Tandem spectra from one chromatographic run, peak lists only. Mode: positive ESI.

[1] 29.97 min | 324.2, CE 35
m/z;RelativeIntensity (%)
212.1;3
268.1;100

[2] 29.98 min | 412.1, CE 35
m/z;RelativeIntensity (%)
136.0;100

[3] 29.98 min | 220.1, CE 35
m/z;RelativeIntensity (%)
89.9;39
115.9;4
174.0;5
184.0;26
202.0;100

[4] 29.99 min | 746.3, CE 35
m/z;RelativeIntensity (%)
308.0;3
325.1;100
379.0;5
391.1;12
431.9;3
436.2;13
437.3;8
454.1;78
455.1;15
478.3;6
509.2;4
566.3;10
584.1;90
589.4;4
612.5;3
617.2;17
664.2;3
671.1;4
728.2;7
734.1;5

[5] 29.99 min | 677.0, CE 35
m/z;RelativeIntensity (%)
227.2;8
241.1;9
340.2;57
341.1;16
454.6;14
476.7;32
478.2;12
497.0;40
514.4;17
515.4;100
545.3;11
547.2;34
570.5;22
616.1;16
626.0;33
640.9;37
658.5;78
659.2;23

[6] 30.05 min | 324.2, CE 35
m/z;RelativeIntensity (%)
212.0;3
268.1;100

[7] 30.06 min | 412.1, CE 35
m/z;RelativeIntensity (%)
135.9;100
393.9;5

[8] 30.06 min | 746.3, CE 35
m/z;RelativeIntensity (%)
308.3;3
325.1;100
391.0;6
436.1;9
437.2;9
454.1;77
455.2;9
566.2;15
584.2;82
599.4;4
617.2;16
710.4;4
728.3;5

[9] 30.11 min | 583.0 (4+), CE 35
m/z;RelativeIntensity (%)
300.5;24
418.3;23
423.3;21
489.3;50
516.4;52
521.6;28
526.3;100
551.9;18
555.1;76
600.3;17
618.3;69
619.4;23
634.4;28
635.2;26
636.1;33
645.0;63
671.6;50
677.7;41
700.9;20
702.0;19
709.6;36
717.4;22
719.4;63
739.5;40
740.2;39
742.2;15
806.8;24
807.6;18

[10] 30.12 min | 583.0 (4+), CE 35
m/z;RelativeIntensity (%)
245.1;26
300.4;31
418.4;25
423.4;32
489.3;49
516.5;48
521.6;24
526.3;100
555.1;97
600.4;24
618.3;71
619.4;23
634.6;36
636.0;32
644.8;38
645.5;29
671.8;33
677.5;28
701.2;35
709.4;29
719.1;42
719.7;40
739.8;63
743.2;23
771.6;40
798.3;33
799.5;29
807.1;56

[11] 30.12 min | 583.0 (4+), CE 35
m/z;RelativeIntensity (%)
245.2;23
300.7;32
418.3;22
423.4;31
489.4;54
516.5;50
526.3;100
554.9;71
600.4;19
618.3;71
634.5;40
635.7;19
645.0;61
671.6;48
677.6;39
700.7;22
701.6;36
709.6;53
719.2;91
720.1;23
739.8;58
742.8;19
771.6;34
797.9;20
799.3;33
807.1;48
856.5;19
921.2;24

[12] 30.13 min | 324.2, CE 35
m/z;RelativeIntensity (%)
212.1;4
268.1;100

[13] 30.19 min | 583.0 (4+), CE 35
m/z;RelativeIntensity (%)
245.1;16
300.4;29
418.4;13
423.4;17
489.4;36
516.5;25
521.5;23
526.3;100
553.9;17
555.1;78
600.3;16
618.4;48
619.5;17
634.6;47
635.8;24
645.0;41
671.4;28
677.6;23
701.2;29
709.6;33
719.4;38
739.7;59
771.5;18
798.1;19
807.0;37
807.9;19
856.4;14
921.7;13

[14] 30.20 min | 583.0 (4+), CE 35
m/z;RelativeIntensity (%)
245.2;18
418.4;21
423.5;21
447.8;16
489.4;49
516.4;35
526.2;100
554.3;19
555.0;54
600.4;20
618.3;67
634.7;41
636.0;18
645.0;62
671.6;53
677.6;23
701.3;36
709.6;30
717.4;19
718.9;25
719.6;26
739.7;55
766.0;16
771.3;22
771.9;18
798.1;34
799.2;27
807.0;49

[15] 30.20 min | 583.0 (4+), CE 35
m/z;RelativeIntensity (%)
245.1;14
300.8;21
418.3;16
489.3;43
516.5;34
521.4;14
526.4;100
552.0;15
555.1;50
618.4;58
619.4;14
634.5;24
636.1;22
645.1;54
671.6;32
677.6;18
701.6;27
709.6;27
717.5;16
718.9;22
719.5;35
733.5;12
739.4;18
740.0;46
766.3;13
771.4;16
798.1;28
807.1;46

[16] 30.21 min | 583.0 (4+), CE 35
m/z;RelativeIntensity (%)
300.8;13
359.4;15
423.3;16
489.3;32
516.4;31
526.5;100
555.1;50
618.3;44
619.4;20
634.5;24
635.2;13
636.0;22
645.1;54
671.4;17
677.4;16
701.1;26
709.6;30
717.3;18
719.2;48
739.7;41
743.3;13
771.6;21
772.3;13
798.1;19
799.3;20
807.0;29
808.0;13
921.2;12

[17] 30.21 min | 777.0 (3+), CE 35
m/z;RelativeIntensity (%)
489.3;35
580.5;20
600.5;13
618.4;29
636.1;17
695.3;17
700.8;29
701.4;100
709.5;22
717.4;39
739.7;22
742.7;24
766.1;25
830.2;50
845.5;54
846.5;24
912.6;13
951.2;24
974.5;14
1015.8;12
1020.5;12
1031.5;41
1032.5;19
1069.1;15
1070.1;18
1078.2;58
1079.1;22
1159.6;14

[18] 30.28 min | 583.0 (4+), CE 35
m/z;RelativeIntensity (%)
300.8;20
359.3;19
418.3;15
423.4;26
489.3;47
516.4;39
526.3;100
555.1;69
600.3;16
618.4;60
619.5;18
634.6;32
636.0;25
645.0;64
671.3;28
677.5;23
701.3;35
709.6;33
717.4;17
719.1;62
733.7;18
739.7;59
766.0;16
771.5;28
799.3;19
806.9;28
807.6;17
856.5;16

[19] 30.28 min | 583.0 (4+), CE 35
m/z;RelativeIntensity (%)
245.2;26
300.9;21
359.4;23
418.4;19
423.4;38
489.3;53
516.3;33
526.2;100
555.0;78
600.2;23
618.3;83
634.8;49
636.0;28
645.0;58
671.7;49
677.6;27
701.5;26
709.5;22
710.1;19
717.4;21
719.0;49
719.7;56
739.6;81
771.5;40
798.1;28
799.2;25
806.9;41
807.6;19

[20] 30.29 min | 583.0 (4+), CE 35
m/z;RelativeIntensity (%)
359.4;15
418.4;16
423.4;16
489.3;31
516.2;17
521.5;14
526.3;100
551.9;15
555.1;52
618.3;49
634.7;27
636.0;23
644.8;25
645.4;22
671.4;25
677.6;25
701.1;22
709.7;28
717.4;16
719.1;39
733.8;15
739.7;52
762.6;14
766.2;13
771.4;25
798.0;12
799.3;21
806.9;28

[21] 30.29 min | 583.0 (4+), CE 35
m/z;RelativeIntensity (%)
300.3;21
418.3;14
423.2;21
489.3;44
516.5;32
526.3;100
551.9;15
555.1;51
618.4;49
619.4;16
634.6;30
635.6;20
645.1;61
671.6;20
678.0;15
700.5;17
701.2;39
709.6;44
717.3;15
719.4;81
733.4;16
739.6;47
771.5;25
798.0;22
799.5;15
807.1;42
807.9;15
921.3;18

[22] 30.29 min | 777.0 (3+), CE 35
m/z;RelativeIntensity (%)
489.4;29
580.4;21
618.4;24
645.0;18
695.3;16
701.2;100
702.0;12
717.4;34
733.9;17
739.5;26
742.6;15
765.2;17
766.1;34
829.9;22
830.6;27
845.5;59
846.5;22
894.2;23
921.1;15
951.1;16
1015.8;17
1031.5;36
1032.6;15
1041.5;13
1069.2;30
1078.3;73
1079.1;16
1159.6;13

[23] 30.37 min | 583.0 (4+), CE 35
m/z;RelativeIntensity (%)
245.1;16
300.8;22
359.5;19
418.2;17
423.4;30
489.3;34
516.3;23
526.3;100
554.4;23
555.2;76
618.4;39
619.3;14
634.8;37
636.0;14
645.1;59
671.5;26
677.7;19
701.1;26
709.5;29
717.4;16
719.2;48
733.9;14
739.8;57
742.6;15
766.2;13
772.1;18
799.5;13
807.1;40

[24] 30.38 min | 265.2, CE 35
m/z;RelativeIntensity (%)
94.8;5
109.0;4
115.9;3
139.3;4
184.6;3
188.9;3
190.8;13
195.5;5
199.0;3
209.2;5
219.0;21
220.1;73
222.9;4
223.9;5
228.9;3
247.0;100
248.0;7

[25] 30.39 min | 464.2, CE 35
m/z;RelativeIntensity (%)
146.8;17
164.2;8
164.9;13
188.8;9
231.1;17
234.9;5
236.8;9
243.1;4
248.8;68
252.1;65
254.9;13
262.1;4
267.2;5
272.7;44
283.7;10
284.6;49
285.4;5
290.8;6
302.1;7
308.8;100
378.4;17
383.6;7
404.1;4
419.5;7
428.9;12
440.8;6
446.2;21
446.9;31

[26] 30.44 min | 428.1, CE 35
m/z;RelativeIntensity (%)
134.9;8
151.9;100

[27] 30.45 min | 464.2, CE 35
m/z;RelativeIntensity (%)
146.8;10
162.9;6
165.0;23
189.0;12
231.0;13
243.0;6
248.9;96
252.1;46
254.3;7
272.8;61
284.1;33
284.7;55
307.9;13
308.9;100
314.0;6
320.9;7
349.1;6
375.4;5
389.2;7
410.7;5
418.9;11
419.6;21
428.9;39
445.9;51
446.8;69
452.5;9
455.9;6
458.6;11

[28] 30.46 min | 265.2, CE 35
m/z;RelativeIntensity (%)
218.6;3
219.9;23
221.0;3
234.8;3
237.0;5
247.1;100

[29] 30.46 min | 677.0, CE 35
m/z;RelativeIntensity (%)
211.3;16
213.2;15
340.1;23
360.1;14
384.6;20
414.5;23
430.0;15
435.2;17
436.2;28
474.9;20
495.9;19
514.2;80
515.0;100
525.1;31
543.5;34
548.0;23
557.1;80
578.2;52
583.9;12
592.8;36
596.4;67
602.0;44
622.8;40
635.9;9
648.5;13
656.7;42
658.2;68
659.1;26

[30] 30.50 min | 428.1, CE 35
m/z;RelativeIntensity (%)
134.9;7
151.9;100

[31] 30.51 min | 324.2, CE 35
m/z;RelativeIntensity (%)
268.1;100

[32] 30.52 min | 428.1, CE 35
m/z;RelativeIntensity (%)
134.9;8
135.9;3
151.9;100
152.9;68
267.0;5
410.5;3
411.3;5

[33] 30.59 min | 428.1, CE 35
m/z;RelativeIntensity (%)
135.0;6
151.9;100

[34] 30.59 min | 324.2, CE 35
m/z;RelativeIntensity (%)
268.1;100

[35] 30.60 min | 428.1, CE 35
m/z;RelativeIntensity (%)
135.0;5
135.9;6
151.9;100
152.9;61
267.2;3
411.2;4

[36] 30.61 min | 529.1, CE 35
m/z;RelativeIntensity (%)
169.1;3
281.3;7
303.2;4
348.9;4
367.1;100
485.3;23
503.6;7
511.1;13

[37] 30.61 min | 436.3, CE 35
m/z;RelativeIntensity (%)
278.7;4
307.2;4
390.9;100
418.0;5
420.0;4

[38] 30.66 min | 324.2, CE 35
m/z;RelativeIntensity (%)
212.1;3
268.1;100

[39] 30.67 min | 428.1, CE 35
m/z;RelativeIntensity (%)
151.9;40
153.0;26
153.9;9
170.1;4
268.1;100
306.1;3
348.8;5
385.1;4
394.3;5
411.3;7
412.2;9

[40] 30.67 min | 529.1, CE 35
m/z;RelativeIntensity (%)
249.9;3
349.0;4
367.1;100
377.0;4
396.5;7
430.1;3
465.2;8
485.3;20
493.0;6
496.9;4
511.1;14
512.1;5

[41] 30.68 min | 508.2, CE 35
m/z;RelativeIntensity (%)
162.9;5
180.1;14
203.2;7
215.0;35
233.0;58
245.1;7
275.1;37
276.6;5
293.0;39
311.1;55
325.0;30
328.7;100
330.1;5
345.9;15
347.3;4
371.0;5
393.4;6
445.2;8
459.6;10
461.9;16
464.3;7
473.2;13
480.1;4
489.0;4
490.4;11
491.5;11
493.8;5
499.2;4

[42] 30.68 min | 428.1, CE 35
m/z;RelativeIntensity (%)
134.9;6
151.9;100
153.0;54
267.1;6
393.2;5
411.1;11

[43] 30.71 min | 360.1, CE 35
m/z;RelativeIntensity (%)
135.0;8
162.9;5
180.8;100
260.3;6
341.5;6
342.3;46
342.9;33
350.7;3

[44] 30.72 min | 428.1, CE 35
m/z;RelativeIntensity (%)
135.0;8
152.0;100
152.9;35
154.0;23
266.7;3
268.2;90
313.0;3
371.4;4
372.2;5
376.9;5
383.9;4
386.4;4
393.1;3
393.9;6
406.0;3
411.5;14
412.3;9
421.3;5

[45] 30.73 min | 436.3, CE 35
m/z;RelativeIntensity (%)
289.1;4
391.0;100
418.3;3

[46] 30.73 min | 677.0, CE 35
m/z;RelativeIntensity (%)
242.8;11
305.0;9
310.2;19
318.0;5
352.2;14
379.1;4
382.5;10
397.2;8
413.3;19
429.4;9
436.6;9
496.3;14
497.3;31
508.5;9
514.6;36
520.9;20
529.9;13
544.4;9
548.5;13
570.5;13
583.1;8
640.4;28
655.3;64
658.4;38
659.3;100
665.4;46
667.5;30

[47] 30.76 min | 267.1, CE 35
m/z;RelativeIntensity (%)
120.9;98
137.9;85
221.0;11
250.0;100

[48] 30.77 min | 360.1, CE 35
m/z;RelativeIntensity (%)
116.9;3
134.8;9
163.0;5
180.9;100
198.0;7
213.1;5
341.7;12
342.6;73

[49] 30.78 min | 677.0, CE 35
m/z;RelativeIntensity (%)
238.0;36
311.0;20
315.4;11
335.0;7
341.2;10
381.4;21
400.2;19
401.2;37
403.1;28
446.4;38
453.2;22
461.2;14
495.1;20
499.5;7
514.5;100
528.2;9
544.5;17
561.5;30
570.8;10
595.2;25
605.5;19
631.2;23
641.1;15
646.4;35
649.2;32
659.3;37
667.0;41
667.8;76

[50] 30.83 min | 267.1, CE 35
m/z;RelativeIntensity (%)
120.9;100
137.9;86
221.1;12
250.0;96

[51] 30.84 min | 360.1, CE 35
m/z;RelativeIntensity (%)
134.9;10
163.0;4
180.9;100
198.1;6
213.0;4
341.9;24
342.7;43

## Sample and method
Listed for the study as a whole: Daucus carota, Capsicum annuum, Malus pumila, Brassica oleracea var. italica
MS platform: LTQ-FT (Thermo Fisher Scientific)
Sample: organism: Cucurbita maxima; isolate: KDRI2022_SE62_KP014; tissue: fruit
Study: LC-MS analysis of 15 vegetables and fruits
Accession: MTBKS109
